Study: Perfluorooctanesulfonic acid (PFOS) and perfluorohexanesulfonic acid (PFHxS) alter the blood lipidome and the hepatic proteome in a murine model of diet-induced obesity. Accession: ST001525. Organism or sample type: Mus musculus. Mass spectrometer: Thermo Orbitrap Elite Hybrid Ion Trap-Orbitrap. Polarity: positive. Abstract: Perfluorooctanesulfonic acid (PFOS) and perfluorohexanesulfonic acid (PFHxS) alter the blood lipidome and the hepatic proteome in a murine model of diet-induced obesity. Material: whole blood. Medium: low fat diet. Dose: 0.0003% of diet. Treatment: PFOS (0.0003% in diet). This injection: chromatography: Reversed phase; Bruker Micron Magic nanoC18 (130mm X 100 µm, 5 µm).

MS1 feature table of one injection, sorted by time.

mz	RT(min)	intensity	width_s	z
375.794	33.61	8.7e2	33	-
702.437	33.61	8.0e2	19	-
393.086	33.67	1.1e4	43	1
399.020	33.67	8.2e3	48	1
381.100	33.67	5.3e3	117	-
401.036	33.67	4.1e3	51	-
503.318	33.67	2.1e3	20	-
423.235	33.67	1.6e3	129	-
482.153	33.67	1.4e3	160	-
351.251	33.67	1.2e3	57	-
437.251	33.67	7.3e2	33	-
418.995	33.73	7.8e3	186	-
475.018	33.73	4.1e3	75	-
363.177	33.73	3.7e3	95	1
503.133	33.73	2.9e3	13	1
397.184	33.73	1.8e3	94	-
397.221	33.73	1.4e3	73	-
395.304	33.73	1.4e3	56	-
375.178	33.73	1.2e3	68	-
381.261	33.73	1.2e3	95	-
653.333	33.73	1.1e3	155	-
369.225	33.73	1.0e3	131	-
359.159	33.73	9.5e2	25	-
688.938	33.73	8.2e2	22	-
361.025	33.77	1.6e4	136	-
455.224	33.77	4.2e3	10	-
387.155	33.77	2.9e3	19	-
365.136	33.77	2.4e3	97	-
393.225	33.77	1.7e3	136	-
415.232	33.77	1.3e3	23	-
523.266	33.77	1.1e3	10	-
400.056	33.77	1.0e3	151	-
391.140	33.77	8.3e2	43	-
407.117	33.77	7.8e2	19	-
517.101	33.77	7.3e2	16	-
475.073	33.77	7.2e2	54	-
480.157	33.79	5.7e3	150	1
369.124	33.79	1.8e3	36	-
375.971	33.79	1.3e3	104	-
389.193	33.79	1.1e3	81	-
373.199	33.79	9.5e2	131	-
383.098	33.79	9.0e2	53	-
363.251	33.79	8.8e2	84	-
383.240	33.79	8.5e2	40	-
376.680	33.79	8.2e2	11	-
376.610	33.79	7.4e2	19	-
453.104	33.79	7.3e2	46	-
517.065	33.79	7.2e2	10	-
353.194	33.83	2.0e3	118	-
353.157	33.83	1.7e3	118	-
385.005	33.83	1.5e3	110	-
426.218	33.83	9.4e2	91	-
494.191	33.83	8.2e2	13	-
426.291	33.87	2.7e3	136	-
361.234	33.87	2.2e3	169	-
358.048	33.87	1.7e3	112	-
567.047	33.87	1.5e3	83	-
365.230	33.87	1.0e3	113	-
471.114	33.87	9.6e2	17	-
383.308	33.87	9.5e2	51	-
548.058	33.87	9.4e2	169	-
413.096	33.89	7.6e3	77	-
391.209	33.89	1.9e3	118	-
353.145	33.89	1.6e3	24	-
405.224	33.89	1.5e3	80	-
401.056	33.89	1.1e3	25	-
418.015	33.89	1.0e3	147	-
666.925	33.89	8.1e2	37	-
552.329	33.89	7.9e2	97	-
459.096	33.89	7.6e2	13	-
376.658	33.93	8.5e2	19	-
385.220	33.93	8.4e2	11	-
544.117	33.93	7.5e2	16	-
491.050	33.95	1.1e4	157	1
381.278	33.95	8.0e3	165	1
455.119	33.95	4.6e3	166	-
395.259	33.95	2.4e3	155	-
352.267	33.95	2.4e3	77	-
501.109	33.95	2.0e3	18	-
407.240	33.95	1.3e3	128	-
397.096	33.95	1.1e3	140	-
419.204	33.95	9.5e2	73	-
467.224	33.95	7.7e2	16	-
384.080	33.95	7.3e2	20	-
351.214	33.98	4.3e3	81	-
415.087	33.98	4.0e3	140	-
438.196	33.98	3.6e3	131	-
490.070	33.98	2.4e3	181	-
595.158	33.98	1.7e3	28	-
383.156	33.98	1.4e3	23	-
383.025	33.98	1.2e3	181	-
433.219	33.98	9.5e2	73	-
443.030	33.98	8.7e2	89	-
389.230	33.98	7.9e2	114	-
353.172	34.05	1.5e4	10	1
391.108	34.05	2.9e3	110	-
457.128	34.05	2.3e3	19	-
786.519	34.05	8.0e2	112	-
374.114	34.07	1.0e4	12	1
367.136	34.07	9.7e3	12	1
389.251	34.07	8.5e3	13	1
405.261	34.07	1.4e3	95	-
522.117	34.07	1.1e3	79	-
458.099	34.07	1.0e3	167	-
425.251	34.07	8.4e2	56	-
376.687	34.07	7.7e2	18	-
375.155	34.13	7.3e3	13	-
412.257	34.13	2.0e3	20	-
623.154	34.13	1.4e3	14	-
403.092	34.13	1.2e3	9	-
481.240	34.13	7.4e2	7	-
414.090	34.15	1.1e4	158	-
441.151	34.15	8.4e3	9	1
353.230	34.15	3.9e3	10	-
401.159	34.15	1.7e3	9	-
427.088	34.15	1.3e3	88	-
423.148	34.15	1.1e3	144	-
491.085	34.15	8.9e2	68	-
352.218	34.15	8.2e2	67	-
499.145	34.15	7.7e2	16	-
353.100	34.17	6.5e3	13	1
477.379	34.17	1.0e3	23	-
396.976	34.17	1.0e3	116	-
395.117	34.17	9.8e2	121	-
350.202	34.17	9.2e2	65	-
552.328	34.17	8.6e2	9	-
492.033	34.17	7.2e2	24	-
375.097	34.20	4.7e3	11	-
433.277	34.20	2.8e3	10	-
521.117	34.20	2.4e3	253	-
433.047	34.20	2.3e3	198	-
401.057	34.20	2.2e3	29	-
428.322	34.20	1.8e3	8	-
423.136	34.20	1.4e3	16	-
615.178	34.20	1.2e3	14	-
375.829	34.20	1.1e3	24	-
382.101	34.20	9.7e2	119	-
375.904	34.20	7.6e2	11	-
375.726	34.20	7.3e2	13	-
463.130	34.22	2.9e4	68	1
393.014	34.22	2.0e4	21	1
389.112	34.22	1.8e4	83	1
501.076	34.22	5.4e3	11	1
447.099	34.22	4.7e3	331	-
353.040	34.22	4.5e3	72	-
473.039	34.22	4.1e3	178	1
367.074	34.22	1.7e3	21	-
369.124	34.22	1.5e3	72	-
395.105	34.22	1.4e3	17	-
369.012	34.22	1.4e3	87	-
461.212	34.22	1.2e3	30	-
649.240	34.22	1.1e3	33	-
437.151	34.22	1.1e3	14	-
421.256	34.22	1.0e3	40	-
517.048	34.22	8.0e2	23	-
507.065	34.22	8.0e2	58	-
427.059	34.29	2.3e3	56	-
429.246	34.29	1.7e3	12	-
425.127	34.29	1.3e3	161	-
395.241	34.29	9.3e2	73	-
384.080	34.29	8.2e2	26	-
404.979	34.29	7.7e2	47	-
437.193	34.31	1.4e4	124	-
435.235	34.31	1.1e4	12	1
368.103	34.31	2.1e3	14	-
361.198	34.31	1.7e3	103	-
375.963	34.31	8.9e2	19	-
457.116	34.31	7.8e2	36	-
376.560	34.31	7.6e2	25	-
531.129	34.33	1.3e4	14	1
365.170	34.33	7.2e3	14	-
371.240	34.33	3.5e3	19	-
449.251	34.33	9.8e2	27	-
413.007	34.33	9.3e2	42	-
830.546	34.33	8.9e2	78	-
547.093	34.33	7.3e2	41	-
376.692	34.33	7.2e2	19	-
596.143	34.40	2.9e3	15	-
563.088	34.40	2.6e3	183	-
453.209	34.40	1.5e3	26	-
536.333	34.40	1.2e3	172	-
503.084	34.40	9.3e2	68	-
375.771	34.40	8.4e2	42	-
406.351	34.40	7.6e2	29	-
353.287	34.40	7.3e2	25	-
563.374	34.46	2.8e3	17	-
490.088	34.46	2.6e3	181	-
490.107	34.46	1.5e3	90	-
396.068	34.46	1.3e3	116	-
399.045	34.46	1.1e3	41	-
428.197	34.46	9.7e2	70	-
547.075	34.46	9.7e2	104	-
391.173	34.46	8.9e2	30	-
537.148	34.52	3.9e3	133	1
441.152	34.52	3.3e3	12	-
403.963	34.52	2.4e3	176	-
456.119	34.52	1.3e3	92	-
473.057	34.52	1.1e3	183	-
786.519	34.52	1.0e3	95	-
699.928	34.52	9.7e2	19	-
